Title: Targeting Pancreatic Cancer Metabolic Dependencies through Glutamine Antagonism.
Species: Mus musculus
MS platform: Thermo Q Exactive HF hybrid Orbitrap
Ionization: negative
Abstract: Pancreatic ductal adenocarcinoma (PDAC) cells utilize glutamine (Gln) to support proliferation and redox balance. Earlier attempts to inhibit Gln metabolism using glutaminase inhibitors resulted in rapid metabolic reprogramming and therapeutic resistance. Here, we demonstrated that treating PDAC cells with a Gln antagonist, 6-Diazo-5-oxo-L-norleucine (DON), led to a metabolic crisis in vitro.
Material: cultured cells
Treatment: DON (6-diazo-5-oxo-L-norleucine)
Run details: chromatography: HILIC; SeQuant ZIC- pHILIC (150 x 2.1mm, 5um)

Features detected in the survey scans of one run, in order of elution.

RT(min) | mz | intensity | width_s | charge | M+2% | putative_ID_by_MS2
10.86 | 242.0793 | 1.9e7 | 13 | 1 | 1 |
10.86 | 292.0718 | 1.3e7 | 13 | 1 | 33 |
10.86 | 171.0053 | 2.8e6 | 20 | - | - |
10.86 | 347.0739 | 9.0e5 | 17 | 1 | 22 |
10.86 | 215.0900 | 8.2e5 | 16 | 1 | 35 |
10.86 | 318.0948 | 4.9e5 | 22 | - | - |
10.86 | 256.0946 | 3.8e5 | 20 | - | - |
10.89 | 215.0321 | 4.6e7 | 18 | 1 | 34 |
10.89 | 117.0179 | 3.5e5 | 6 | - | - |
10.89 | 197.0211 | 2.7e5 | 20 | - | - |
10.91 | 195.0501 | 2.1e7 | 16 | 1 | 1 |
10.91 | 96.9685 | 4.8e6 | 35 | 1 | 36 |
10.91 | 130.0609 | 2.8e6 | 13 | 1 | - |
10.91 | 112.9843 | 4.5e5 | 29 | - | - |
10.91 | 118.0725 | 2.4e5 | 19 | - | - |
10.94 | 118.0497 | 1.5e7 | 14 | 1 | - |
10.94 | 88.0392 | 5.5e6 | 27 | - | - |
10.94 | 89.0232 | 1.8e6 | 51 | 1 | - |
10.94 | 214.9755 | 7.6e5 | 11 | 1 | 34 |
10.94 | 117.0180 | 5.5e5 | 11 | - | - |
10.94 | 215.0875 | 4.4e5 | 8 | - | - |
10.94 | 195.0014 | 3.9e5 | 13 | - | - |
10.94 | 195.0980 | 2.4e5 | 8 | - | - |
10.94 | 163.0345 | 2.2e5 | 12 | - | - |
10.97 | 163.0723 | 1.1e7 | 14 | - | - |
10.97 | 154.0610 | 8.9e6 | 14 | 1 | - |
10.97 | 128.0089 | 3.1e6 | 30 | 1 | - |
10.97 | 74.0235 | 1.2e6 | 12 | - | - |
10.97 | 123.0601 | 1.2e6 | 12 | - | - |
10.97 | 118.0268 | 3.1e5 | 13 | - | - |
10.97 | 145.0493 | 2.5e5 | 17 | - | - |
10.97 | 162.0692 | 2.2e5 | 12 | - | - |
11.00 | 102.0183 | 6.8e5 | 22 | - | - |
11.00 | 118.0734 | 2.7e5 | 10 | - | - |
11.00 | 131.0336 | 2.3e5 | 17 | - | - |
11.02 | 245.0426 | 8.7e5 | 12 | 1 | 32 |
11.02 | 391.0916 | 2.8e5 | 11 | 1 | - |
11.02 | 479.1156 | 2.5e5 | 17 | 1 | 29 |
11.02 | 282.0642 | 2.2e5 | 17 | 1 | - |
11.04 | 346.0554 | 1.2e7 | 16 | 1 | - |
11.04 | 132.8666 | 2.8e6 | 59 | - | - |
11.07 | 231.0979 | 6.9e5 | 14 | 1 | - |
11.07 | 136.8616 | 6.5e5 | 21 | - | - |
11.07 | 134.8934 | 3.0e5 | 9 | - | - |
11.10 | 80.9640 | 4.6e5 | 63 | - | - |
11.18 | 92.0463 | 6.3e5 | 12 | - | - |
11.29 | 139.9834 | 1.8e6 | 13 | 1 | 4 |
11.33 | 367.1040 | 3.4e5 | 12 | 1 | - |
11.33 | 71.0126 | 2.8e5 | 15 | - | - |
11.33 | 271.0362 | 2.7e5 | 9 | 1 | - |
11.35 | 249.0546 | 6.6e6 | 12 | 1 | 3 |
11.35 | 128.0340 | 2.4e6 | 17 | 1 | - |
11.35 | 166.0533 | 1.6e6 | 131 | - | - |
11.35 | 128.0090 | 1.6e6 | 7 | - | - |
11.35 | 113.0231 | 2.9e5 | 12 | - | - |
11.37 | 125.8986 | 8.0e5 | 40 | - | - |
11.37 | 171.0765 | 7.5e5 | 11 | 1 | - |
11.40 | 218.0662 | 6.4e5 | 10 | 1 | - |
11.42 | 257.0770 | 2.7e5 | 8 | 1 | - |
11.44 | 164.9794 | 3.1e5 | 7 | - | - |
11.47 | 328.0576 | 6.7e5 | 15 | 1 | - |
11.49 | 165.0183 | 1.7e7 | 14 | 1 | - |
11.49 | 121.0282 | 7.5e6 | 14 | 1 | - |
11.49 | 123.9008 | 1.6e6 | 129 | - | - |
11.51 | 306.1763 | 4.7e5 | 12 | 1 | 6 |
11.51 | 164.9806 | 2.9e5 | 5 | 1 | - |
11.53 | 145.0607 | 4.0e6 | 15 | 1 | - |
11.53 | 165.0573 | 2.8e5 | 7 | - | - |
11.53 | 152.5334 | 2.3e5 | 11 | 2 | - |
11.53 | 127.0499 | 2.2e5 | 13 | - | - |
11.55 | 306.0763 | 5.2e7 | 16 | 1 | 4 |
11.55 | 272.0883 | 1.1e6 | 15 | 1 | 1 |
11.55 | 288.0651 | 3.1e5 | 15 | 1 | 4 |
11.58 | 305.9782 | 6.9e5 | 13 | 1 | 4 |
11.60 | 123.9808 | 3.5e5 | 12 | - | - |
11.60 | 124.0307 | 3.5e5 | 14 | 1 | - |
11.62 | 431.0907 | 4.9e6 | 12 | 1 | 5 |
11.62 | 231.0617 | 2.4e6 | 12 | 1 | 1 |
11.66 | 188.0556 | 5.4e5 | 10 | 1 | - |
11.66 | 161.0445 | 4.5e5 | 10 | 1 | - |
11.69 | 124.0062 | 1.7e7 | 16 | 1 | 4 |
11.69 | 79.9562 | 3.7e5 | 12 | - | - |
11.71 | 271.0033 | 3.8e5 | 12 | - | - |
11.73 | 261.0723 | 1.5e6 | 11 | 1 | - |
11.73 | 243.0615 | 7.6e5 | 11 | 1 | - |
11.73 | 146.0760 | 2.6e5 | 4 | - | - |
11.75 | 123.9813 | 3.7e5 | 8 | - | - |
11.80 | 293.0417 | 2.6e5 | 10 | - | - |
11.82 | 146.0121 | 1.5e6 | 7 | - | - |
11.84 | 134.0478 | 4.9e5 | 13 | - | - |
11.87 | 146.0447 | 8.5e7 | 14 | 1 | 1 |
11.87 | 128.0341 | 1.3e7 | 14 | 1 | - |
11.87 | 102.0548 | 8.1e6 | 14 | 1 | - |
11.87 | 152.0585 | 6.4e6 | 14 | - | - |
11.87 | 107.0651 | 2.8e5 | 13 | - | - |
11.89 | 315.0802 | 7.8e5 | 11 | 1 | - |
11.89 | 110.9839 | 6.7e5 | 8 | - | - |
11.89 | 168.0268 | 4.0e5 | 15 | - | - |
11.89 | 337.0766 | 2.4e5 | 11 | 1 | - |
11.92 | 146.0131 | 1.7e6 | 10 | 1 | - |
11.94 | 78.9579 | 1.8e6 | 33 | - | - |
11.94 | 146.0773 | 1.3e6 | 7 | - | - |
11.96 | 343.0907 | 2.8e6 | 12 | 1 | 1 |
12.03 | 182.0578 | 1.7e6 | 23 | 1 | - |
12.03 | 244.0583 | 4.8e5 | 21 | 1 | - |
12.03 | 272.0533 | 2.4e5 | 14 | - | - |
12.05 | 132.0012 | 7.1e5 | 7 | 1 | - |
12.08 | 74.0235 | 3.3e6 | 14 | 1 | - |
12.11 | 132.0290 | 3.6e7 | 14 | 1 | - |
12.11 | 137.0395 | 1.4e7 | 14 | - | - |
12.11 | 88.0392 | 3.9e6 | 15 | 1 | - |
12.11 | 92.0463 | 1.5e6 | 14 | - | - |
12.11 | 115.0024 | 6.6e5 | 13 | - | - |
12.11 | 136.0425 | 4.9e5 | 11 | - | - |
12.13 | 214.0479 | 4.8e6 | 14 | 1 | 1 |
12.13 | 174.0398 | 2.4e6 | 13 | 1 | - |
12.13 | 132.0020 | 7.6e5 | 6 | 1 | - |
12.13 | 137.0110 | 2.9e5 | 6 | - | - |
12.13 | 136.0362 | 2.5e5 | 11 | - | - |
12.15 | 137.0684 | 2.9e5 | 10 | - | - |
12.15 | 114.0184 | 2.7e5 | 11 | 1 | - |
12.18 | 132.0563 | 7.7e5 | 10 | - | - |
12.18 | 132.0011 | 6.0e5 | 8 | - | - |
12.20 | 558.0637 | 3.3e6 | 12 | 1 | 2 |
12.22 | 307.1140 | 6.1e5 | 12 | 1 | - |
12.24 | 104.0341 | 1.7e6 | 16 | 1 | - |
12.24 | 231.0613 | 3.2e5 | 10 | 1 | - |
12.27 | 108.0411 | 5.1e5 | 12 | - | - |
12.29 | 171.0054 | 2.6e6 | 11 | 1 | - |
12.29 | 147.0288 | 2.8e5 | 11 | - | - |
12.35 | 229.0114 | 4.1e6 | 14 | 1 | 1 |
12.35 | 211.0006 | 4.2e5 | 13 | 1 | - |
12.37 | 273.0379 | 1.8e6 | 10 | 1 | 1 |
12.37 | 139.0058 | 2.2e5 | 14 | - | - |
12.39 | 291.0828 | 5.0e5 | 9 | 1 | - |
12.44 | 401.0048 | 4.1e5 | 12 | 1 | - |
12.44 | 170.9962 | 3.2e5 | 29 | - | - |
12.46 | 323.0283 | 8.7e6 | 14 | 1 | 1 |
12.46 | 391.0213 | 1.6e6 | 14 | 1 | 1 |
12.46 | 543.0619 | 2.4e5 | 11 | 1 | - |
12.48 | 647.0627 | 2.7e5 | 10 | 1 | - |
12.48 | 313.1456 | 2.7e5 | 13 | 1 | - |
12.51 | 313.0441 | 1.8e7 | 15 | 1 | 1 |
12.51 | 637.0790 | 1.2e6 | 10 | 1 | 4 |
12.51 | 627.0945 | 9.9e5 | 8 | 1 | 3 |
12.53 | 606.0725 | 4.2e5 | 12 | 1 | 5 |
12.53 | 210.0278 | 4.0e5 | 11 | 1 | - |
12.55 | 426.0218 | 2.0e6 | 18 | 1 | - |
12.55 | 258.0381 | 1.4e6 | 12 | 1 | - |
12.55 | 312.9447 | 2.6e5 | 14 | 1 | - |
12.60 | 483.0418 | 2.2e6 | 11 | 1 | 2 |
12.60 | 493.0258 | 1.3e6 | 11 | 1 | 2 |
12.60 | 115.0429 | 2.8e5 | 14 | - | - |
12.62 | 112.0391 | 8.2e5 | 16 | 1 | - |
12.64 | 96.9510 | 2.5e5 | 7 | - | - |
12.67 | 360.0150 | 3.8e5 | 11 | 1 | 5 |
12.69 | 117.0181 | 1.4e6 | 12 | 1 | - |
12.69 | 248.9564 | 2.9e5 | 11 | - | - |
12.72 | 338.9884 | 1.1e7 | 11 | 1 | 1 |
12.72 | 96.9684 | 1.0e7 | 18 | - | - |
12.72 | 168.9898 | 6.7e6 | 13 | 1 | - |
12.72 | 78.9579 | 3.7e6 | 19 | - | - |
12.72 | 398.9551 | 1.9e6 | 10 | 1 | 2 |
12.72 | 380.9444 | 1.2e6 | 10 | 1 | 2 |
12.72 | 147.0288 | 1.1e6 | 15 | 1 | - |
12.74 | 228.9570 | 1.2e6 | 16 | 1 | 1 |
12.76 | 246.9677 | 1.8e6 | 17 | 1 | 2 |
12.76 | 174.9460 | 1.0e6 | 17 | - | - |
12.76 | 96.9511 | 2.4e5 | 12 | - | - |
12.80 | 324.9449 | 8.2e5 | 15 | - | - |
12.80 | 399.0089 | 4.2e5 | 10 | 1 | - |
12.87 | 280.1031 | 2.4e5 | 13 | 1 | - |
12.89 | 203.0667 | 7.3e5 | 10 | 1 | 1 |
12.89 | 229.0822 | 4.4e5 | 9 | 1 | - |
12.93 | 229.0114 | 3.7e6 | 25 | 1 | - |
12.93 | 270.9678 | 7.2e5 | 12 | 1 | 2 |
12.93 | 306.9888 | 4.4e5 | 13 | 1 | 2 |
12.96 | 128.0090 | 1.5e6 | 17 | 1 | - |
12.96 | 233.0774 | 5.2e5 | 14 | 1 | - |
12.96 | 260.0882 | 3.2e5 | 13 | 1 | - |
12.98 | 172.9571 | 1.2e6 | 16 | - | - |
12.98 | 134.8641 | 3.2e5 | 21 | - | - |
13.00 | 154.9464 | 4.9e5 | 13 | - | - |
13.09 | 145.0131 | 1.6e6 | 11 | 1 | - |
13.11 | 101.0232 | 9.0e5 | 11 | 1 | - |
13.11 | 332.9473 | 6.1e5 | 12 | - | - |
13.13 | 355.0403 | 3.4e5 | 8 | 1 | - |
13.15 | 333.0590 | 4.8e7 | 12 | 1 | 2 |
13.18 | 667.1240 | 9.5e5 | 6 | 1 | 5 |
13.18 | 563.0769 | 6.9e5 | 7 | 1 | - |
13.20 | 593.0868 | 4.7e5 | 6 | 1 | 3 |
13.20 | 333.1717 | 4.2e5 | 9 | 1 | - |
13.23 | 96.9856 | 3.1e5 | 7 | - | - |
13.23 | 326.9881 | 3.0e5 | 7 | - | - |
13.25 | 259.0220 | 4.1e6 | 29 | 1 | - |
13.25 | 356.9982 | 4.8e5 | 25 | 1 | - |
13.25 | 96.9594 | 4.7e5 | 6 | - | - |
13.29 | 96.9509 | 9.4e5 | 12 | - | - |
13.34 | 96.9684 | 4.2e7 | 25 | 1 | 1 |
13.36 | 78.9578 | 2.3e7 | 26 | - | - |
13.36 | 176.9350 | 1.9e7 | 23 | 1 | 1 |
13.36 | 194.9457 | 1.5e7 | 23 | 1 | 1 |
13.36 | 414.8452 | 3.1e6 | 16 | - | - |
13.36 | 292.9228 | 1.5e6 | 22 | - | - |
13.36 | 512.8211 | 1.1e6 | 17 | 1 | 3 |
13.36 | 158.9243 | 7.6e5 | 20 | - | - |
13.40 | 78.9449 | 5.6e5 | 8 | - | - |
13.40 | 176.8919 | 3.4e5 | 20 | - | - |
13.40 | 125.8987 | 3.1e5 | 11 | - | - |
13.45 | 96.9855 | 9.5e5 | 8 | - | - |
13.47 | 194.9944 | 3.1e5 | 9 | - | - |
13.49 | 132.9852 | 7.7e5 | 4 | - | - |
13.49 | 96.9596 | 5.7e5 | 8 | - | - |
13.49 | 133.0407 | 2.5e5 | 6 | - | - |
13.53 | 133.0130 | 3.4e7 | 13 | 1 | - |
13.53 | 179.0551 | 5.8e6 | 14 | 1 | - |
13.53 | 115.0024 | 3.4e6 | 13 | 1 | 1 |
13.53 | 266.9667 | 2.7e5 | 18 | - | - |
13.55 | 314.9044 | 3.6e5 | 30 | - | - |
13.55 | 71.0126 | 3.6e5 | 14 | - | - |
13.57 | 168.9897 | 4.5e6 | 14 | 1 | - |
13.57 | 289.0324 | 9.8e5 | 13 | 1 | - |
13.57 | 96.9511 | 6.0e5 | 4 | - | - |
13.57 | 125.8987 | 2.7e5 | 17 | 1 | 20 |
13.59 | 96.9856 | 7.1e5 | 12 | - | - |
13.59 | 182.9959 | 4.1e5 | 10 | - | - |
13.59 | 78.9706 | 3.9e5 | 12 | - | - |
13.59 | 96.9519 | 3.2e5 | 5 | - | - |
13.62 | 334.8790 | 1.7e6 | 34 | - | - |
13.62 | 96.9507 | 4.3e5 | 5 | - | - |
13.70 | 535.0362 | 1.2e6 | 13 | 1 | 3 |
13.73 | 96.9512 | 3.9e5 | 20 | - | - |
13.77 | 565.2893 | 2.5e5 | 17 | - | - |
13.79 | 565.0472 | 2.4e7 | 18 | 1 | 4 | Uridine diphosphate glucose, C15H24N2O17P2 [M-H]-
13.79 | 282.0196 | 5.9e5 | 14 | - | - |
13.81 | 564.8022 | 2.6e5 | 10 | 1 | - |
14.02 | 402.9945 | 6.4e6 | 32 | 1 | 1 |
14.02 | 362.0504 | 2.0e6 | 15 | 1 | 1 |
14.02 | 152.9852 | 5.1e5 | 10 | - | - |
14.04 | 96.9857 | 2.7e5 | 14 | - | - |
14.04 | 393.1515 | 2.4e5 | 15 | 1 | - |
14.09 | 393.0104 | 1.8e7 | 18 | 1 | 1 |
14.13 | 271.9993 | 3.3e5 | 20 | 1 | 5 |
14.17 | 241.0112 | 3.0e5 | 13 | 1 | - |
14.19 | 259.0221 | 7.1e6 | 14 | 1 | 1 |
14.19 | 356.9989 | 1.1e6 | 13 | 1 | 2 |
14.26 | 425.0797 | 5.9e5 | 13 | 1 | 6 |
14.30 | 199.9685 | 2.6e5 | 13 | - | - |
14.35 | 262.9622 | 2.3e5 | 16 | - | - |
14.41 | 236.9022 | 1.3e6 | 73 | - | - |
14.43 | 254.9129 | 1.7e6 | 71 | - | - |
14.43 | 314.8796 | 5.8e5 | 26 | - | - |
14.47 | 139.0059 | 3.5e5 | 55 | - | - |
14.47 | 216.9277 | 2.6e5 | 27 | - | - |
14.50 | 252.9236 | 2.2e5 | 28 | - | - |
14.52 | 174.9460 | 1.7e6 | 35 | - | - |
14.52 | 234.9132 | 7.2e5 | 28 | - | - |
14.58 | 184.9848 | 3.9e6 | 32 | 1 | 1 |
14.60 | 226.9412 | 5.2e5 | 17 | - | - |
14.69 | 128.0089 | 4.3e5 | 45 | - | - |
14.73 | 271.0570 | 1.4e6 | 13 | 1 | 1 |
14.73 | 289.0675 | 1.3e6 | 12 | 1 | 1 |
14.78 | 306.0762 | 1.0e6 | 41 | - | - |
14.78 | 132.8666 | 2.2e5 | 44 | - | - |
14.80 | 125.8986 | 4.9e5 | 93 | - | - |
14.80 | 236.0229 | 2.4e5 | 12 | 1 | - |
14.88 | 611.1443 | 2.9e6 | 15 | 1 | 4 |
14.88 | 305.0685 | 9.7e5 | 14 | - | - |
14.90 | 168.9803 | 2.4e5 | 10 | - | - |
14.92 | 275.0881 | 4.7e5 | 12 | 1 | - |
15.01 | 554.1220 | 5.2e5 | 15 | 1 | 5 |
15.10 | 261.0725 | 1.1e6 | 16 | 1 | - |
15.10 | 229.0461 | 1.1e6 | 13 | 1 | 1 |
15.12 | 247.0568 | 1.2e6 | 13 | 1 | - |
15.12 | 226.9413 | 6.0e5 | 15 | 1 | 2 |
15.12 | 244.9519 | 5.7e5 | 13 | 1 | 2 |
15.15 | 166.9741 | 3.0e6 | 15 | 1 | - |
15.15 | 334.9567 | 2.7e5 | 8 | 1 | - |
15.17 | 88.9869 | 1.7e6 | 15 | 1 | - |
15.17 | 288.9489 | 2.5e5 | 13 | - | - |
15.25 | 264.9420 | 1.3e6 | 8 | 1 | 3 |
15.25 | 176.9255 | 6.4e5 | 7 | - | - |
15.25 | 96.9758 | 3.8e5 | 5 | - | - |
15.28 | 370.9677 | 2.8e5 | 8 | 1 | - |
15.30 | 96.9761 | 9.6e5 | 6 | - | - |
15.33 | 194.8768 | 3.3e5 | 5 | - | - |
15.33 | 118.9407 | 2.2e5 | 25 | - | - |
15.37 | 96.9415 | 2.1e6 | 11 | - | - |
15.37 | 194.8773 | 4.6e5 | 17 | - | - |
15.41 | 97.9580 | 4.9e5 | 16 | - | - |
15.41 | 336.8576 | 3.1e5 | 16 | - | - |
15.43 | 96.9589 | 8.2e7 | 18 | 1 | 5 |
15.43 | 194.9266 | 2.8e7 | 16 | 1 | 9 |
15.43 | 216.9087 | 2.3e6 | 18 | - | - |
15.45 | 176.9158 | 2.5e5 | 13 | - | - |
15.45 | 79.9561 | 2.5e5 | 13 | - | - |
15.48 | 96.9419 | 1.7e6 | 9 | - | - |
15.50 | 96.9764 | 1.6e6 | 15 | - | - |
15.50 | 194.9768 | 3.7e5 | 17 | - | - |
15.52 | 96.9416 | 1.6e6 | 6 | - | - |
15.58 | 138.9693 | 2.7e5 | 10 | - | - |
15.61 | 174.9365 | 2.9e6 | 30 | - | - |
15.61 | 173.0082 | 9.9e5 | 12 | 1 | - |
15.61 | 85.0283 | 3.0e5 | 10 | - | - |
15.63 | 129.0181 | 6.8e5 | 12 | - | - |
15.65 | 194.9357 | 2.3e5 | 8 | - | - |
15.67 | 252.9141 | 3.2e5 | 13 | - | - |
15.71 | 96.9767 | 2.3e5 | 5 | - | - |
15.78 | 125.8986 | 3.9e5 | 164 | - | - |
15.78 | 139.0059 | 3.2e5 | 19 | - | - |
15.78 | 254.9126 | 2.9e5 | 44 | - | - |
15.78 | 184.9848 | 2.8e5 | 20 | - | - |
15.78 | 170.9960 | 2.6e5 | 223 | - | - |
15.87 | 96.9683 | 2.4e6 | 129 | - | - |
15.87 | 176.9351 | 2.5e5 | 49 | - | - |
16.03 | 111.0075 | 1.9e6 | 47 | 1 | - |
16.05 | 191.0190 | 1.5e7 | 49 | 1 | 1 |
16.16 | 190.9720 | 2.3e5 | 5 | 1 | - |
16.24 | 174.9460 | 1.4e6 | 100 | - | - |
16.24 | 191.0668 | 2.6e5 | 21 | - | - |
16.27 | 252.9237 | 2.8e5 | 89 | - | - |
16.29 | 173.0083 | 2.4e5 | 37 | 1 | - |
16.31 | 234.9133 | 7.9e5 | 91 | - | - |
16.31 | 190.9708 | 2.3e5 | 17 | - | - |
16.42 | 306.0763 | 8.8e5 | 65 | 1 | - |
16.51 | 154.9463 | 2.3e5 | 29 | - | - |
16.68 | 404.0936 | 2.3e5 | 13 | 1 | - |
16.70 | 386.0332 | 2.5e6 | 17 | 1 | 5 |
16.75 | 96.9590 | 9.3e5 | 35 | - | - |
16.79 | 579.0268 | 5.2e6 | 15 | 1 | 3 |
16.79 | 338.9881 | 3.9e5 | 36 | 1 | 1 |
16.95 | 139.0059 | 3.3e5 | 83 | - | - |
16.97 | 362.0833 | 2.5e5 | 10 | 1 | - |
17.23 | 328.0456 | 2.5e5 | 26 | 1 | - |
17.80 | 131.0814 | 2.4e5 | 21 | - | - |
18.44 | 116.9274 | 1.5e6 | 84 | - | - |
18.44 | 194.9051 | 1.4e6 | 80 | - | - |
18.87 | 128.0090 | 2.2e6 | 433 | 1 | - |
19.28 | 145.0972 | 1.6e6 | 29 | 1 | - |
19.30 | 153.1114 | 9.1e5 | 28 | - | - |
19.60 | 112.9361 | 9.0e5 | 14 | - | - |
20.27 | 183.1119 | 1.8e6 | 31 | - | - |
20.27 | 173.1035 | 1.6e6 | 31 | - | - |
20.27 | 131.0814 | 3.9e5 | 26 | - | - |
20.27 | 138.0923 | 3.5e5 | 23 | - | - |
22.60 | 172.9571 | 3.1e6 | 364 | - | - |
22.60 | 232.9241 | 3.9e5 | 309 | - | - |
22.62 | 154.9464 | 1.4e6 | 362 | - | - |
22.62 | 173.9566 | 2.6e5 | 212 | 1 | - |
23.39 | 94.9794 | 4.4e6 | 807 | - | - |
23.39 | 166.0534 | 1.5e6 | 533 | 1 | - |
23.39 | 76.9689 | 1.0e6 | 533 | - | - |
23.39 | 95.9789 | 2.2e5 | 438 | - | - |
24.34 | 125.8986 | 2.9e5 | 326 | - | - |
24.34 | 94.9915 | 2.8e5 | 127 | - | - |
24.37 | 107.9329 | 3.3e5 | 532 | - | - |
24.37 | 74.9896 | 2.7e5 | 650 | - | - |
24.42 | 105.9347 | 8.5e5 | 551 | - | - |
24.50 | 162.9208 | 1.5e6 | 11 | - | - |
24.53 | 122.9906 | 7.6e5 | 11 | - | - |
24.53 | 188.9847 | 4.7e5 | 9 | - | - |
24.53 | 121.9866 | 3.1e5 | 15 | - | - |
24.57 | 268.8436 | 6.3e5 | 10 | - | - |
24.60 | 122.0055 | 5.5e5 | 11 | - | - |
24.60 | 78.0948 | 4.0e5 | 8 | - | - |
24.63 | 121.9837 | 5.7e5 | 8 | - | - |
24.63 | 122.0286 | 5.7e5 | 16 | - | - |
24.63 | 78.0958 | 5.1e5 | 18 | - | - |
24.67 | 162.9965 | 3.2e6 | 8 | - | - |
24.67 | 184.9670 | 1.9e6 | 54 | - | - |
24.67 | 162.9199 | 1.4e6 | 10 | - | - |
24.67 | 230.9350 | 1.4e6 | 33 | - | - |
24.67 | 228.8662 | 9.7e5 | 16 | - | - |
24.67 | 78.0730 | 5.1e5 | 10 | - | - |
24.67 | 758.7503 | 2.7e5 | 20 | - | - |
24.67 | 315.4001 | 2.2e5 | 28 | 2 | - |
24.70 | 206.9490 | 6.1e6 | 42 | - | - |
24.70 | 166.9563 | 6.0e6 | 41 | 1 | - |
24.70 | 228.9946 | 2.2e6 | 22 | - | - |
24.70 | 718.7584 | 1.9e6 | 18 | 1 | - |
24.70 | 401.0141 | 1.3e6 | 22 | - | - |
24.70 | 335.0078 | 1.2e6 | 22 | - | - |
24.70 | 122.9912 | 1.1e6 | 22 | - | - |
24.70 | 122.0065 | 9.2e5 | 14 | - | - |
24.70 | 294.9957 | 8.8e5 | 22 | - | - |
24.70 | 269.0046 | 8.4e5 | 22 | - | - |
24.70 | 188.9857 | 7.3e5 | 14 | - | - |
24.70 | 78.0952 | 6.8e5 | 10 | - | - |
24.70 | 78.0725 | 6.5e5 | 14 | - | - |
24.70 | 78.0840 | 6.0e5 | 12 | - | - |
24.70 | 272.9208 | 5.4e5 | 32 | - | - |
24.70 | 368.0104 | 5.2e5 | 20 | - | - |
24.70 | 122.0297 | 4.9e5 | 18 | - | - |
24.70 | 335.3967 | 4.9e5 | 25 | - | - |
24.70 | 420.8628 | 4.4e5 | 20 | - | - |
24.70 | 121.9851 | 4.3e5 | 18 | - | - |
24.70 | 101.0028 | 3.8e5 | 12 | - | - |
24.70 | 82.9733 | 3.3e5 | 29 | - | - |
24.70 | 633.2910 | 3.0e5 | 20 | 2 | - |
24.70 | 654.7859 | 2.8e5 | 18 | - | - |
